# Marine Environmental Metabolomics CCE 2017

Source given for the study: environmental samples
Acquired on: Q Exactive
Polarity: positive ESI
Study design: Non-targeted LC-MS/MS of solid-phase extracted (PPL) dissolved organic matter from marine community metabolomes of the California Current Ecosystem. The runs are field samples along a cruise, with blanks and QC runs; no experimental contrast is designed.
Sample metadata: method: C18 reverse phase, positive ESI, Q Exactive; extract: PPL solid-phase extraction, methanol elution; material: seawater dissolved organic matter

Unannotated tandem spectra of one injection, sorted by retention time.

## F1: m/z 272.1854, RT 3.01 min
<MZ>93.0702 100.0758 105.0702 121.0650 140.1071 154.1228 172.1334 208.0972 210.1853 218.1538 236.1648 254.1029 254.1752 272.1869</MZ>
<int>3 7 2 6 8 12 18 8 5 2 9 2 45 100</int>

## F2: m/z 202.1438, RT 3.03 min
<MZ>81.0701 93.0700 95.0856 107.0856 121.1013 123.1169 131.0857 137.0962 148.1122 149.0963 166.1229 167.1069 184.1334 202.1439</MZ>
<int>53 43 26 17 99 32 20 18 44 56 58 35 58 100</int>

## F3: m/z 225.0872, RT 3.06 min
<MZ>124.0759 133.0762 137.0963 161.0711 164.0711 165.0905 179.0820 179.1044 180.0887 180.1021 189.0665 207.0771 207.1148 225.0876</MZ>
<int>4 2 2 18 3 3 14 2 5 3 3 28 7 100</int>

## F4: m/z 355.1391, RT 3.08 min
<MZ>173.0961 175.0755 203.1072 217.0860 245.0799 245.1177 263.0906 273.1125 291.0873 291.1249 309.0974 319.1214 337.0974 337.1368</MZ>
<int>42 42 53 43 48 55 59 69 61 64 55 63 86 100</int>

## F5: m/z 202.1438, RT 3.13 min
<MZ>81.0701 93.0700 95.0856 121.1013 123.1169 131.0856 137.0963 148.1122 149.0963 166.1229 167.1069 174.0915 184.1334 202.1439</MZ>
<int>41 34 21 87 31 17 15 41 52 52 31 17 55 100</int>

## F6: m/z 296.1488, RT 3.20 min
<MZ>149.0964 160.0762 165.0911 191.1071 192.1019 208.1333 232.0962 232.1324 238.1074 250.1078 250.1441 278.1027 278.1396 296.1497</MZ>
<int>15 4 16 10 9 9 5 5 11 15 24 11 6 100</int>

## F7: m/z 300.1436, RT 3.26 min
<MZ>109.1014 147.1170 173.0964 190.1227 201.0914 208.0967 208.1331 218.1179 236.0938 236.1284 254.1387 264.1230 282.0972 282.1336</MZ>
<int>9 7 9 14 9 10 11 22 7 100 20 16 11 21</int>

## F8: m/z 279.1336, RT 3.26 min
<MZ>124.0760 147.0918 173.0962 176.0945 188.1075 203.1190 216.1026 234.1126 235.1087 247.0714 247.1080 261.1230 262.1071 279.1343</MZ>
<int>9 85 9 12 8 12 9 11 10 17 36 34 10 100</int>

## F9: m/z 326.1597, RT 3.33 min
<MZ>88.0394 94.0653 95.0856 140.0707 166.0863 212.0921 216.1385 234.1490 262.1086 262.1441 280.1543 308.1134 308.1494 326.1605</MZ>
<int>19 8 11 11 9 13 7 10 7 13 96 15 21 100</int>

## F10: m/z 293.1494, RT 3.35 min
<MZ>136.0760 138.0550 138.0914 150.0915 202.1235 230.1187 233.1300 247.1476 248.1279 258.1124 275.1026 275.1389 276.1228 293.1499</MZ>
<int>4 5 10 9 4 6 9 6 4 12 8 37 14 100</int>

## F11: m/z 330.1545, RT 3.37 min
<MZ>75.0444 82.0290 91.0543 93.0700 95.0493 100.0394 111.0806 118.0500 121.1013 146.0449 149.0965 164.0556 249.1116 295.1173</MZ>
<int>12 5 4 60 3 46 9 14 44 28 4 100 3 4</int>

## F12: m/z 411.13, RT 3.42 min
<MZ>255.1022 257.1175 283.0962 301.1070 305.1018 319.1187 329.1025 329.1391 347.1137 365.1223 375.1044 375.1524 393.1154 393.1619</MZ>
<int>41 43 46 66 35 42 73 42 100 55 64 48 100 57</int>

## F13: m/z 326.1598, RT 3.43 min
<MZ>88.0394 94.0652 95.0856 126.0551 140.0707 166.0864 186.0763 212.0920 216.1385 234.1490 262.1438 280.1542 308.1491 326.1599</MZ>
<int>21 9 11 5 9 4 6 4 7 8 6 94 8 100</int>

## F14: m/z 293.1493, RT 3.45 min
<MZ>173.0964 187.1120 201.0909 229.0848 229.1234 233.1284 247.0985 247.1433 248.1283 249.1599 275.1009 275.1385 276.1234 293.1498</MZ>
<int>4 5 6 5 4 4 4 7 12 6 7 26 7 100</int>

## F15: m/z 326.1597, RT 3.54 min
<MZ>80.0498 88.0395 102.0550 161.0962 220.1334 248.1285 262.1084 262.1441 266.1387 280.1189 280.1544 308.1135 308.1497 326.1606</MZ>
<int>10 26 10 11 13 10 11 11 42 11 27 25 18 100</int>

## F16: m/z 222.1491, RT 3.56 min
<MZ>99.0442 106.0652 108.0809 122.0965 150.0916 176.1060 176.1432 179.1069 194.1176 194.1541 204.1017 204.1386 205.1226 222.1492</MZ>
<int>6 5 14 7 28 3 3 6 5 5 3 13 3 100</int>

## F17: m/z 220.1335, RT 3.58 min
<MZ>91.0543 117.0700 142.0499 143.0858 160.1123 202.1232 220.1337</MZ>
<int>2 9 3 4 100 2 84</int>

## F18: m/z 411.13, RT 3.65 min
<MZ>255.1024 301.1069 319.1186 329.1022 329.1391 347.1138 347.1504 357.1350 365.1217 375.1017 375.1513 393.1129 393.1694 411.1289</MZ>
<int>49 54 50 64 80 100 47 47 56 69 66 94 73 87</int>

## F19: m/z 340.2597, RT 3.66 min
<MZ>96.0808 113.1074 114.0914 209.1651 226.1917 227.1757 322.2489 340.2598</MZ>
<int>22 10 24 51 7 23 100 97</int>

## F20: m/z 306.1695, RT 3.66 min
<MZ>96.0809 119.0858 205.0865 214.0859 228.1383 256.1333 260.1306 260.1649 274.1440 288.0879 288.1244 288.1594 288.1948 306.1698</MZ>
<int>8 2 2 2 6 9 2 5 15 2 5 15 2 100</int>

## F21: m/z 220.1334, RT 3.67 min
<MZ>117.0699 128.0707 143.0857 160.1123 220.1336</MZ>
<int>10 3 4 100 77</int>

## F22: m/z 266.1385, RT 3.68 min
<MZ>80.0497 95.0856 119.0856 126.0551 145.1015 152.0707 174.1274 191.1070 202.1228 220.0979 220.1333 248.0906 248.1283 266.1391</MZ>
<int>34 23 13 19 12 11 9 14 21 11 26 12 24 100</int>

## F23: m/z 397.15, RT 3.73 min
<MZ>173.0966 227.1070 269.1171 273.1123 287.1281 297.1122 315.1230 333.0974 333.1339 343.1182 361.1307 379.1024 379.1434 397.1526</MZ>
<int>42 59 51 52 53 52 100 53 81 51 82 49 99 82</int>

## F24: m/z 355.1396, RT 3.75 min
<MZ>161.0965 173.0967 203.1069 217.0859 227.1074 231.1010 245.1175 273.1122 291.1232 301.1074 309.1290 319.1181 337.1307 355.1397</MZ>
<int>38 43 52 41 48 56 81 96 94 43 39 93 100 54</int>

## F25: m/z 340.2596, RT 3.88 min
<MZ>100.1121 114.0915 117.1386 126.0913 180.1383 196.1697 209.1651 210.1491 213.1964 223.1445 226.1916 322.1301 322.2489 340.2600</MZ>
<int>32 8 2 2 3 12 8 5 35 3 8 5 65 100</int>

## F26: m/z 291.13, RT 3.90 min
<MZ>124.0758 136.0757 199.1118 200.1078 202.1227 215.1187 228.1023 230.1210 245.1291 246.1127 247.1454 273.1239 274.1075 291.1342</MZ>
<int>40 4 4 6 5 13 7 6 95 9 7 38 17 100</int>

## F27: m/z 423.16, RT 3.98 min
<MZ>269.1176 285.1119 295.1328 313.1070 313.1438 331.1198 341.1398 359.1101 359.1515 369.1351 377.1671 387.1475 405.1201 405.1655</MZ>
<int>38 41 39 44 58 40 68 50 73 36 53 74 76 100</int>

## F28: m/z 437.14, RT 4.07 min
<MZ>285.1121 309.1116 327.1227 345.1348 355.1232 355.1530 373.1255 373.1737 391.1396 401.1174 401.1730 419.1266 419.1865 437.1430</MZ>
<int>20 21 30 20 25 28 42 23 30 33 21 41 23 100</int>

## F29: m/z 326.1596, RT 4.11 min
<MZ>80.0497 95.0856 133.1013 140.0708 161.0964 166.0864 175.1119 202.1228 203.1068 207.1386 262.1440 280.1542 308.1134 326.1603</MZ>
<int>25 16 14 16 14 15 16 16 12 20 14 100 13 92</int>

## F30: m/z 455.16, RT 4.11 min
<MZ>123.0807 215.1077 241.1229 299.1268 327.1226 345.1342 355.1171 355.1575 373.1287 391.1378 401.1167 419.1298 437.1434 447.3484</MZ>
<int>52 46 45 46 64 62 50 47 97 100 65 87 70 54</int>

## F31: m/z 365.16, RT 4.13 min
<MZ>213.1280 227.1074 241.1225 255.1021 255.1382 273.1125 283.1328 301.1078 301.1440 319.1192 319.1565 329.1395 347.1147 347.1538</MZ>
<int>45 51 47 53 43 72 63 71 93 70 45 69 98 100</int>

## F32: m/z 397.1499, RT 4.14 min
<MZ>227.1073 241.1234 269.1173 273.1122 287.1275 297.1119 315.1224 333.1339 343.1180 343.1558 351.1457 361.1292 379.1390 397.1473</MZ>
<int>45 40 43 38 68 39 100 89 46 36 54 89 98 84</int>

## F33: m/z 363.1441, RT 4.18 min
<MZ>227.1070 255.1012 255.1381 273.1124 283.1327 301.1073 301.1439 305.1111 319.1194 319.1552 329.1027 329.1395 347.1158 347.1529</MZ>
<int>54 54 57 66 69 89 100 76 80 61 52 84 98 92</int>

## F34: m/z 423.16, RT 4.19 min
<MZ>227.1073 241.1226 253.1232 295.1322 313.1064 313.1434 341.1397 359.1132 359.1505 369.1340 377.1218 387.1460 405.1187 405.1629</MZ>
<int>43 45 46 52 41 60 85 54 78 49 52 92 71 100</int>

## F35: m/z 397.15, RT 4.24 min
<MZ>241.1224 245.1165 259.1324 269.1174 273.1122 287.1276 297.1120 305.1384 315.1226 333.1338 351.1452 361.1294 379.1383 397.1446</MZ>
<int>40 36 36 54 45 70 38 37 85 100 43 84 79 61</int>

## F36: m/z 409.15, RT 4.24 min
<MZ>211.1119 253.1227 257.1174 281.1168 285.1120 299.1277 317.1385 327.1230 345.1342 355.1168 363.1464 373.1292 391.1385 409.1500</MZ>
<int>26 25 24 27 23 43 25 50 68 22 39 41 73 100</int>

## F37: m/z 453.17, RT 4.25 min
<MZ>311.1269 325.1440 343.1204 343.1543 353.1390 371.1117 371.1497 389.1235 389.1670 399.1455 407.1264 417.1581 435.1744 447.3489</MZ>
<int>44 63 43 51 39 56 85 52 67 57 43 59 100 51</int>

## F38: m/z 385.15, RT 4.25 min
<MZ>173.0960 203.1069 215.1069 229.1230 257.1177 261.1104 275.1275 285.1124 303.1227 321.1336 331.1177 339.1446 349.1284 367.1396</MZ>
<int>43 42 58 53 76 48 57 55 100 98 62 48 83 76</int>

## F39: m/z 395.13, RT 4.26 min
<MZ>243.1020 257.1181 285.1123 303.1229 313.1064 313.1432 331.1178 331.1548 349.1294 359.1127 359.1504 377.1252 377.1625 395.1328</MZ>
<int>33 34 47 35 42 53 58 38 38 34 56 55 53 100</int>

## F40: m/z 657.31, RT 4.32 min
<MZ>154.0858 240.1239 243.1119 261.1236 263.1381 311.1386 313.1550 329.1503 418.1977 450.2008 468.2129 486.2240 621.2944 639.3013</MZ>
<int>14 7 5 98 6 35 13 39 100 5 14 27 18 16</int>

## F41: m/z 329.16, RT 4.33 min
<MZ>107.0856 110.0605 123.0807 161.0966 175.1118 177.0919 191.1074 219.1020 237.1125 247.0960 247.1331 265.1045 293.1029 311.1045</MZ>
<int>57 56 56 48 59 55 68 77 50 100 63 89 79 52</int>

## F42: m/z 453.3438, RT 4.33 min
<MZ>96.0809 113.1074 114.0915 209.1652 226.1916 227.1760 228.1599 322.2490 340.2605 371.1515 417.1593 435.1769 435.3336 453.3441</MZ>
<int>9 4 26 30 9 5 8 35 5 4 4 4 67 100</int>

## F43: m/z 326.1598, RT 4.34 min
<MZ>95.0856 119.0857 133.1013 161.0964 175.1120 193.1226 202.1228 203.1069 230.1177 248.1283 266.1389 280.1542 308.1494 326.1601</MZ>
<int>39 12 12 21 31 18 19 26 12 24 15 53 11 100</int>

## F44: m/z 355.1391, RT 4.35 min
<MZ>175.1121 199.1123 203.1068 217.1228 227.1074 229.1223 231.1023 245.1174 263.1278 273.1127 291.1234 309.1349 319.1186 337.1294</MZ>
<int>32 32 45 42 35 35 40 57 42 72 100 51 73 86</int>

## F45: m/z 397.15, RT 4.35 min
<MZ>227.1069 241.1231 245.1165 269.1172 273.1125 287.1277 297.1120 315.1226 333.1339 343.1184 351.1443 361.1293 379.1387 397.1452</MZ>
<int>43 45 40 41 42 68 41 79 100 48 60 76 86 65</int>

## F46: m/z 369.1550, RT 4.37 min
<MZ>203.1070 217.1223 241.1226 245.1171 259.1329 287.1277 305.1021 305.1383 315.1227 323.1503 333.1339 351.1077 351.1457 369.1554</MZ>
<int>48 50 50 57 85 93 57 96 61 51 98 51 100 59</int>

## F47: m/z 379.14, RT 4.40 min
<MZ>227.1070 241.1227 269.1176 287.1280 297.1117 297.1482 315.1227 315.1595 333.1341 343.1186 343.1555 361.1300 361.1675 379.1390</MZ>
<int>26 26 30 30 25 23 46 34 32 29 31 45 43 100</int>

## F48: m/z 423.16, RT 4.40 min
<MZ>253.1224 295.1322 299.1281 313.1430 323.1273 331.1545 341.1389 359.1508 369.1329 377.1638 387.1452 405.1165 405.1595 423.1663</MZ>
<int>34 36 39 50 33 33 66 64 34 40 74 38 75 100</int>

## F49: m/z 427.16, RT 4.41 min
<MZ>161.0963 229.1219 257.1165 271.1324 299.1276 317.1387 327.1229 345.1343 349.1283 363.1446 373.1257 381.1595 391.1385 409.1502</MZ>
<int>34 40 39 43 57 46 51 100 37 87 55 37 79 71</int>

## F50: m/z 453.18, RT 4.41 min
<MZ>215.1075 311.1271 325.1428 329.1392 343.1180 343.1549 353.1390 371.1495 389.1155 389.1672 399.1429 417.1572 435.1721 447.3477</MZ>
<int>43 42 56 44 42 58 48 88 61 61 60 100 82 54</int>

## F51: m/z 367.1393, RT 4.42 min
<MZ>215.1071 229.1224 257.1174 275.1283 285.1121 285.1480 303.1228 303.1587 321.1339 331.1179 331.1551 349.1295 349.1673 367.1391</MZ>
<int>38 41 61 45 56 43 77 36 56 60 49 93 39 100</int>

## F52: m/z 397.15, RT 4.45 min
<MZ>227.1072 241.1231 245.1173 269.1175 273.1123 287.1278 305.1386 315.1224 315.1585 333.1339 343.1185 351.1459 361.1292 379.1379</MZ>
<int>45 51 45 55 48 75 41 95 49 100 48 49 83 84</int>

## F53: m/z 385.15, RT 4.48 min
<MZ>173.0960 187.1118 215.1071 217.1230 229.1230 257.1172 261.1108 275.1280 285.1118 303.1225 321.1339 331.1175 349.1288 367.1362</MZ>
<int>44 41 54 39 48 54 40 64 41 100 94 50 94 57</int>

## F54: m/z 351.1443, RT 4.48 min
<MZ>199.1118 213.1277 217.1228 227.1073 241.1224 245.1172 259.1331 269.1173 287.1279 305.1393 315.1230 315.1599 333.1347 351.1458</MZ>
<int>25 26 22 32 35 33 38 34 66 46 50 23 80 100</int>

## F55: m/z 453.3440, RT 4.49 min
<MZ>100.1122 114.0915 196.1698 209.1651 210.1492 213.1964 223.1450 226.1917 308.2693 322.2492 326.2803 417.1582 435.3335 453.3441</MZ>
<int>13 11 11 7 4 16 3 5 3 13 15 3 37 100</int>

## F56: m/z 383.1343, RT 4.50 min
<MZ>229.1227 273.1122 273.1481 301.1068 301.1429 319.1176 319.1546 329.1381 337.1285 347.1125 347.1502 365.1235 365.1613 383.1333</MZ>
<int>54 73 50 61 84 100 76 51 56 72 82 87 63 77</int>

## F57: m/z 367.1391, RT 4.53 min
<MZ>215.1073 229.1227 257.1175 275.1283 285.1121 285.1482 303.1227 303.1588 321.1340 331.1181 331.1548 349.1294 349.1674 367.1384</MZ>
<int>42 41 56 52 50 40 85 45 56 50 39 71 44 100</int>

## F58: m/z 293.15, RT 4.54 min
<MZ>145.1012 160.0759 187.1116 201.1277 205.0983 206.0815 220.0971 223.1083 229.1222 230.1176 247.1355 248.1282 275.1359 293.1503</MZ>
<int>7 7 8 6 11 47 22 14 8 8 8 50 14 100</int>

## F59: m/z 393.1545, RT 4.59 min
<MZ>211.1118 241.1229 255.1382 269.1172 283.1328 287.1278 301.1432 311.1276 315.1230 329.1389 347.1501 357.1346 375.1446 393.1551</MZ>
<int>14 23 21 16 31 16 27 26 15 52 29 34 55 100</int>

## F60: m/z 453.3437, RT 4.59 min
<MZ>100.1121 111.0446 139.0867 182.1541 209.1651 210.1491 226.1919 228.1599 326.2805 336.2284 371.1506 389.1622 435.3333 453.3440</MZ>
<int>22 2 2 6 23 21 9 2 5 9 2 2 32 100</int>

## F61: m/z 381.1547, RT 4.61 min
<MZ>215.1070 229.1227 243.1386 257.1168 271.1327 275.1278 289.1432 299.1277 317.1388 327.1228 335.1501 345.1341 363.1447 381.1545</MZ>
<int>39 36 34 34 57 31 37 67 100 33 48 67 95 86</int>

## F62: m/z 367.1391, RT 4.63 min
<MZ>215.1071 229.1228 257.1175 275.1281 285.1122 285.1484 303.1228 303.1587 321.1335 331.1179 331.1548 349.1288 349.1671 367.1380</MZ>
<int>29 39 44 35 38 35 71 38 44 47 36 70 38 100</int>

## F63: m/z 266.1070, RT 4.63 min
<MZ>134.0462 182.0497 194.0495 231.0702 248.0965 266.1071</MZ>
<int>3 100 3 8 16 57</int>

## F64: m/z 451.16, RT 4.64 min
<MZ>109.0650 281.1174 299.1281 341.1389 359.1496 369.1336 387.1416 387.1908 405.1534 415.1314 415.1890 433.1465 447.3479 451.1556</MZ>
<int>19 18 18 22 23 40 45 18 19 24 18 44 19 100</int>

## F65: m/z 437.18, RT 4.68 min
<MZ>184.0736 327.1269 327.1553 337.1436 355.1553 373.1237 373.1694 383.1494 391.1328 391.1844 401.1220 401.1642 419.1330 419.1810</MZ>
<int>100 53 52 38 80 57 64 49 39 38 39 81 72 74</int>

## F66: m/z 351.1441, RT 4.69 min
<MZ>171.1170 199.1117 213.1275 227.1071 241.1217 243.1375 245.1162 259.1332 269.1174 287.1282 305.1393 315.1227 333.1343 351.1445</MZ>
<int>32 34 32 33 50 30 33 48 40 85 52 48 85 100</int>

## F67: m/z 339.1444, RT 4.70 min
<MZ>159.1169 173.0963 187.1120 215.1073 229.1225 233.1169 247.1329 257.1177 261.1127 275.1281 293.1389 303.1228 321.1343 339.1445</MZ>
<int>44 41 53 45 58 47 46 59 36 100 56 68 96 87</int>

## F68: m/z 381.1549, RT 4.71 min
<MZ>215.1072 229.1225 243.1385 257.1174 271.1331 275.1284 289.1438 299.1280 317.1387 327.1230 335.1495 345.1343 363.1452 381.1548</MZ>
<int>33 41 34 38 59 32 46 70 90 32 37 69 100 84</int>

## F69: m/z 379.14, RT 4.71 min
<MZ>241.1223 269.1174 269.1534 287.1279 297.1117 297.1484 315.1225 315.1595 333.1341 343.1181 343.1555 361.1293 361.1680 379.1381</MZ>
<int>22 29 24 32 22 28 44 34 35 27 32 44 37 100</int>

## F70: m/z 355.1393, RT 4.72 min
<MZ>203.1071 217.1228 231.1019 245.1175 249.1114 263.1279 273.1123 273.1483 291.1230 309.1321 319.1179 319.1548 337.1292 355.1407</MZ>
<int>47 44 41 70 36 46 74 53 100 55 70 54 93 53</int>

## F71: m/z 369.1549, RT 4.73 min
<MZ>203.1070 217.1223 231.1385 241.1232 245.1176 259.1331 277.1437 287.1276 305.1383 315.1227 323.1501 333.1338 351.1452 369.1496</MZ>
<int>37 51 34 38 46 78 38 72 100 52 42 98 97 73</int>

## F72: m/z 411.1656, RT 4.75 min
<MZ>241.1234 259.1322 283.1333 287.1278 301.1432 311.1278 329.1390 347.1125 347.1505 357.1337 365.1623 375.1450 393.1570 411.1619</MZ>
<int>42 43 52 55 68 42 97 36 100 64 41 85 82 91</int>

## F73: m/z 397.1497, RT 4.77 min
<MZ>227.1072 241.1231 259.1339 269.1183 271.1328 287.1277 305.1382 315.1227 315.1588 333.1336 351.1442 361.1287 361.1673 379.1352</MZ>
<int>49 46 43 49 43 74 51 92 54 98 68 94 43 100</int>

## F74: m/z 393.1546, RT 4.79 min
<MZ>241.1221 255.1382 269.1177 283.1326 285.1489 287.1281 301.1434 311.1274 329.1387 347.1505 357.1347 375.1447 375.1844 393.1547</MZ>
<int>19 17 17 30 16 16 21 26 50 27 31 52 16 100</int>

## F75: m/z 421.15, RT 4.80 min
<MZ>241.1228 283.1332 311.1270 311.1642 329.1392 339.1596 357.1342 357.1714 375.1407 385.1201 385.1705 403.1316 403.1873 421.1486</MZ>
<int>15 14 18 16 15 23 30 20 19 14 23 29 23 100</int>

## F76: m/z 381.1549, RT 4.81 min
<MZ>229.1224 243.1386 257.1176 271.1332 275.1277 289.1434 299.1280 317.1389 327.1231 335.1501 345.1342 345.1714 363.1453 381.1549</MZ>
<int>41 37 33 69 31 47 73 100 31 53 80 33 90 93</int>

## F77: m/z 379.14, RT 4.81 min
<MZ>227.1072 241.1226 269.1172 287.1281 297.1121 297.1485 315.1227 315.1593 333.1339 343.1179 343.1558 361.1295 361.1677 379.1380</MZ>
<int>24 26 30 28 23 30 42 36 30 23 37 46 43 100</int>

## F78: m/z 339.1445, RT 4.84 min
<MZ>111.0808 159.1173 187.1124 215.1075 229.1228 233.1175 247.1329 257.1176 275.1280 293.1387 303.1230 303.1596 321.1345 339.1438</MZ>
<int>41 33 37 46 63 35 52 59 100 70 66 33 95 84</int>

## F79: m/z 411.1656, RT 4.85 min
<MZ>109.0650 135.0804 255.1382 283.1336 287.1277 301.1431 311.1279 329.1391 347.1504 357.1344 365.1621 375.1450 393.1564 411.1620</MZ>
<int>40 43 47 54 48 80 52 85 97 50 49 100 95 42</int>

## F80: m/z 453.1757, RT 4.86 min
<MZ>135.0809 283.1329 297.1484 311.1269 325.1436 343.1548 353.1381 371.1498 389.1624 399.1392 417.1529 435.1686 447.3466 453.1783</MZ>
<int>30 34 31 34 44 36 42 64 61 51 58 66 35 100</int>

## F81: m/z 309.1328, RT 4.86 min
<MZ>157.1016 171.1172 175.1122 199.1123 203.1067 217.1228 227.1076 245.1172 245.1534 263.1283 273.1125 291.1234 291.1607 309.1337</MZ>
<int>33 36 40 34 43 72 35 97 35 79 51 82 40 100</int>

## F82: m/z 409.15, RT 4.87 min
<MZ>257.1173 271.1330 281.1175 299.1280 317.1385 327.1227 327.1597 345.1341 345.1713 363.1446 373.1282 373.1664 391.1347 391.1844</MZ>
<int>40 40 45 70 56 61 52 84 51 65 68 60 100 47</int>

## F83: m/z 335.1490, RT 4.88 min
<MZ>157.1014 159.1174 173.0962 187.1123 211.1124 225.1277 229.1225 243.1360 271.1330 289.1439 299.1282 317.1021 317.1397 335.1494</MZ>
<int>19 18 18 18 19 21 32 26 42 39 30 21 55 100</int>

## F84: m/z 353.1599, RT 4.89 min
<MZ>215.1070 229.1228 243.1383 247.1327 261.1118 271.1329 289.1075 289.1436 307.1176 307.1541 317.1389 335.1123 335.1500 353.1604</MZ>
<int>40 43 58 37 36 66 49 96 40 58 75 45 100 86</int>

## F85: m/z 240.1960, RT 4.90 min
<MZ>86.0602 87.0443 98.0602 102.0551 104.0708 109.1014 112.1123 116.0708 170.1179 172.1335 240.1962</MZ>
<int>10 22 5 2 82 2 3 8 8 42 100</int>

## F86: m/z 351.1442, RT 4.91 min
<MZ>199.1118 241.1230 245.1173 259.1333 269.1174 269.1540 287.1280 287.1642 305.1387 315.1230 315.1592 333.1343 333.1719 351.1440</MZ>
<int>31 36 28 43 27 28 70 30 50 41 30 73 29 100</int>

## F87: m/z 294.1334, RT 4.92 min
<MZ>87.0434 138.0916 139.0392 150.0917 190.0865 202.1227 204.1023 230.1178 248.1280 249.1239 258.1127 276.1231 276.1579 294.1339</MZ>
<int>3 12 8 52 11 9 7 13 11 4 53 90 3 100</int>

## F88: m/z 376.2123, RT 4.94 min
<MZ>93.0701 107.0857 109.0652 125.0964 153.0914 206.1180 298.1803 316.1908 332.2227 340.1926 358.1298 358.2028 359.1312 376.2125</MZ>
<int>1 3 1 2 3 16 2 2 4 2 1 11 1 100</int>

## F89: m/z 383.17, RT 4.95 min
<MZ>187.1123 259.1328 273.1126 273.1486 283.1328 301.1432 319.1175 319.1545 329.1383 337.1288 347.1125 347.1501 365.1170 365.1622</MZ>
<int>40 48 47 53 38 100 72 86 48 42 40 82 43 71</int>

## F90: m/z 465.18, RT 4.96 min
<MZ>119.0856 173.0964 295.1332 309.1482 337.1431 341.1385 355.1542 383.1467 383.1884 401.1594 429.1477 447.1656 447.3435 465.1766</MZ>
<int>24 24 24 28 29 27 32 45 25 52 49 53 33 100</int>

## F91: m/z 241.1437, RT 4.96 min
<MZ>83.0858 97.0285 107.0857 111.0806 121.1013 125.0963 135.1170 139.0755 163.1121 165.0913 169.1225 181.1225 223.1333 241.1436</MZ>
<int>23 37 40 38 20 33 20 27 25 39 18 94 100 56</int>
